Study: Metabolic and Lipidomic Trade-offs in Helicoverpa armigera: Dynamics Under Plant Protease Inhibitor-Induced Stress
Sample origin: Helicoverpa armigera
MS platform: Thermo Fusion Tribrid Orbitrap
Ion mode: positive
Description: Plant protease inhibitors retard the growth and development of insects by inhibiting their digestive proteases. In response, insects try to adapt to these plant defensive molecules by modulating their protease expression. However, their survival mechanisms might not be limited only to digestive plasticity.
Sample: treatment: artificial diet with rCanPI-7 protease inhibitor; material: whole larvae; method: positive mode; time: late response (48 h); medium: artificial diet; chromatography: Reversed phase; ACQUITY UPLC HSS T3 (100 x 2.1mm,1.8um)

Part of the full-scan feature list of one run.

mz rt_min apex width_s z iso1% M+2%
243.209 5.94 1.9e5 13 - - -
1185.304 5.94 1.9e5 21 - - -
329.282 5.94 1.7e5 15 - - -
488.308 5.94 1.6e5 10 - - -
285.219 5.94 1.4e5 15 - - -
417.306 5.94 1.4e5 13 - - -
227.178 5.94 1.4e5 13 - - -
353.281 5.94 1.4e5 15 - - -
271.204 5.94 1.3e5 10 - - -
285.256 5.94 1.3e5 13 - - -
313.287 5.94 1.3e5 15 - - -
253.193 5.94 1.2e5 13 - - -
542.318 5.94 1.0e5 32 - - -
385.365 5.94 1.0e5 12 - - -
656.495 5.94 8.8e4 15 - - -
291.230 5.94 8.8e4 13 - - -
626.484 5.94 7.8e4 34 - - -
289.251 5.94 7.5e4 12 - - -
381.349 5.94 7.0e4 15 - - -
420.789 5.94 6.7e4 10 - - -
582.454 5.94 6.4e4 11 - - -
425.953 5.94 5.8e4 10 - - -
377.318 5.94 5.7e4 10 - - -
331.261 5.94 5.1e4 8 - - -
870.541 5.94 4.9e4 30 - - -
345.276 5.94 4.7e4 21 - - -
296.228 5.94 4.6e4 50 - - -
466.326 5.97 7.4e5 15 1 28 -
1184.969 5.97 2.1e5 17 1 19 -
628.496 5.97 1.8e5 108 - - -
423.382 5.97 1.1e5 17 - - -
489.311 5.97 9.6e4 63 - - -
585.473 5.97 8.2e4 54 - - -
854.547 5.97 7.6e4 39 - - -
611.424 5.97 7.0e4 34 - - -
938.510 5.97 7.0e4 13 - - -
441.385 5.97 6.8e4 10 - - -
273.256 5.97 6.8e4 13 - - -
611.484 5.97 6.2e4 26 - - -
510.290 5.97 5.8e4 11 - - -
367.333 5.97 5.7e4 17 - - -
571.432 5.97 5.2e4 30 - - -
405.362 5.97 5.1e4 8 - - -
523.154 5.97 5.0e4 26 - - -
423.327 5.97 4.8e4 15 - - -
544.360 6.00 5.7e5 17 1 41 -
532.433 6.00 2.1e5 28 1 39 -
534.412 6.00 1.9e5 15 - - -
528.337 6.00 1.4e5 17 - - -
395.324 6.00 1.3e5 19 - - -
535.415 6.00 1.1e5 11 - - -
921.483 6.00 1.1e5 24 1 60 -
357.313 6.00 7.4e4 17 - - -
610.428 6.00 6.4e4 9 - - -
539.367 6.00 6.2e4 9 - - -
1192.630 6.00 6.0e4 24 - - -
615.382 6.00 5.9e4 11 - - -
850.515 6.00 5.8e4 30 - - -
521.427 6.00 4.8e4 13 - - -
606.468 6.03 8.9e4 41 - - -
822.544 6.03 6.3e4 45 - - -
1192.964 6.03 6.0e4 17 - - -
439.354 6.03 5.0e4 17 - - -
1191.631 6.03 4.8e4 19 3 174 -
701.506 6.06 8.3e4 15 1 54 -
628.511 6.06 8.0e4 37 - - -
490.324 6.06 4.6e4 9 - - -
562.479 6.09 6.8e5 13 1 36 6
408.306 6.09 6.6e5 15 1 27 -
625.483 6.09 5.9e5 37 - - -
468.342 6.09 2.1e5 15 1 26 -
548.455 6.09 2.0e5 26 - - -
811.526 6.09 8.5e4 37 - - -
424.279 6.09 7.6e4 15 - - -
602.266 6.09 6.4e4 15 - - -
672.501 6.09 6.1e4 22 - - -
1141.289 6.09 6.0e4 13 - - -
538.428 6.09 5.2e4 13 - - -
780.548 6.09 4.6e4 96 - - -
844.528 6.09 4.3e4 20 - - -
730.484 6.12 2.8e5 11 1 42 -
735.440 6.12 1.1e5 13 1 38 -
342.298 6.12 6.6e4 17 - - -
725.504 6.12 5.5e4 18 - - -
576.467 6.12 4.4e4 30 - - -
538.383 6.16 1.5e5 13 - - -
494.402 6.16 1.0e5 13 - - -
826.516 6.16 5.8e4 22 - - -
535.396 6.16 4.8e4 9 - - -
685.511 6.19 2.2e5 20 1 46 13
615.456 6.19 1.4e5 32 1 51 -
613.440 6.19 1.4e5 48 - - -
834.521 6.19 1.2e5 34 1 50 -
656.507 6.19 9.9e4 26 1 42 -
804.532 6.19 9.4e4 31 1 56 -
651.417 6.19 9.2e4 32 - - -
661.461 6.19 9.2e4 24 - - -
652.511 6.19 8.3e4 22 1 37 -
492.342 6.19 6.1e4 13 - - -
510.388 6.19 5.5e4 13 - - -
